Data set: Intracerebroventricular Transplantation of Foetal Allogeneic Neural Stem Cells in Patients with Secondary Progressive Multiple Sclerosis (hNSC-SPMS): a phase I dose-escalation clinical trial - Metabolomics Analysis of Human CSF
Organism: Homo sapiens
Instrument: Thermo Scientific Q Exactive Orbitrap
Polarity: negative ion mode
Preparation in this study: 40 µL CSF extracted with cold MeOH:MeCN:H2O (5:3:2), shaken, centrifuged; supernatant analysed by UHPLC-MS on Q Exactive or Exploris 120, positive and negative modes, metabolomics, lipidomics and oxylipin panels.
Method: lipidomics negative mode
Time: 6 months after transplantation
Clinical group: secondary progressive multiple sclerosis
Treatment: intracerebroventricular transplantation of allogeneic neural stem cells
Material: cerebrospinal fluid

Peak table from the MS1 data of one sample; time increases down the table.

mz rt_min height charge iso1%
730.1783 2.75 7.1e5 1 71
222.6783 2.75 6.8e5 - -
316.0747 2.75 5.7e5 - -
312.0986 2.75 5.3e5 - -
300.0436 2.75 4.7e5 - -
719.1498 2.75 4.3e5 - -
135.0471 2.75 3.8e5 - -
746.1689 2.75 3.7e5 - -
243.0532 2.75 3.3e5 - -
721.1479 2.75 3.3e5 - -
239.4460 2.75 3.0e5 - -
395.0686 2.75 2.8e5 - -
238.6713 2.75 2.5e5 - -
317.0722 2.75 2.2e5 - -
613.5418 2.75 2.2e5 1 42
159.9462 2.75 2.1e5 - -
243.0601 2.75 2.0e5 - -
371.1208 2.75 1.5e5 - -
255.2329 2.77 1.3e7 1 18
635.0369 2.77 1.3e6 1 40
151.0053 2.77 7.8e5 - -
585.5107 2.77 6.6e5 1 35
357.0141 2.77 5.6e5 1 33
431.0332 2.77 5.5e5 1 34
337.2362 2.77 4.3e5 1 22
717.3564 2.77 3.5e5 1 29
222.6831 2.77 2.6e5 - -
537.1332 2.77 2.0e5 - -
323.2206 2.77 1.8e5 - -
599.0604 2.79 2.6e6 1 49
463.0606 2.79 9.1e5 1 39
365.2463 2.79 8.6e5 1 17
375.2752 2.79 8.3e5 1 28
509.0100 2.79 6.6e5 1 35
662.0559 2.79 6.3e5 1 52
535.1345 2.79 4.6e5 - -
667.5334 2.79 3.0e5 - -
490.9967 2.79 2.8e5 - -
362.2675 2.79 2.5e5 - -
997.2583 2.79 1.9e5 - -
1061.1844 2.79 1.8e5 1 96
759.0430 2.79 1.4e5 1 59
389.2910 2.80 1.7e7 1 22
281.2488 2.80 8.3e5 1 15
311.2957 2.80 1.3e5 - -
300.0255 2.82 4.6e5 - -
523.0613 2.82 3.8e5 - -
299.0266 2.83 2.2e6 - -
301.0233 2.83 4.1e5 - -
984.2081 2.84 1.8e5 1 60
983.2056 2.84 1.3e5 - -
269.2486 2.86 2.6e5 - -
507.1214 2.88 8.1e6 - -
371.0660 2.88 5.2e6 1 32
593.1225 2.88 4.4e6 1 50
815.1798 2.88 1.6e6 - -
543.1212 2.88 1.0e6 1 32
317.0369 2.88 7.1e5 1 24
683.1727 2.88 6.5e5 1 67
460.0930 2.88 4.9e5 - -
1133.2235 2.88 3.8e5 1 104
793.1683 2.88 3.2e5 - -
529.1036 2.88 2.7e5 - -
431.0866 2.88 2.6e5 - -
597.0797 2.88 2.6e5 - -
460.8360 2.88 2.3e5 - -
795.1666 2.88 2.1e5 1 51
504.1221 2.88 2.1e5 - -
745.3878 2.88 1.7e5 - -
146.9649 2.88 1.4e5 - -
461.1162 2.89 4.3e8 1 43
923.2401 2.89 4.3e7 1 87
521.1370 2.89 2.3e7 1 42
389.0766 2.89 1.6e7 1 31
465.1095 2.89 8.6e6 1 24
509.1183 2.89 2.1e6 1 32
497.0927 2.89 1.9e6 1 38
816.1797 2.89 1.4e6 - -
150.0080 2.89 1.4e6 - -
817.1779 2.89 1.2e6 1 50
460.0757 2.89 9.8e5 - -
525.1311 2.89 5.8e5 - -
833.1895 2.89 4.9e5 1 82
431.1236 2.89 4.0e5 1 28
820.1833 2.89 3.6e5 1 67
905.2291 2.89 3.2e5 1 81
339.0019 2.89 2.9e5 - -
281.0160 2.89 2.7e5 - -
393.0707 2.89 2.3e5 - -
359.0839 2.89 2.3e5 - -
461.3887 2.89 1.8e5 - -
1116.2113 2.89 1.5e5 - -
756.1327 2.89 1.5e5 - -
315.0586 2.90 4.8e5 - -
135.0470 2.90 3.2e5 - -
242.1759 2.90 1.5e5 - -
655.1595 2.92 1.3e6 1 57
645.1299 2.92 4.6e5 1 64
167.0438 2.92 1.7e5 - -
1073.2565 2.93 7.9e5 1 103
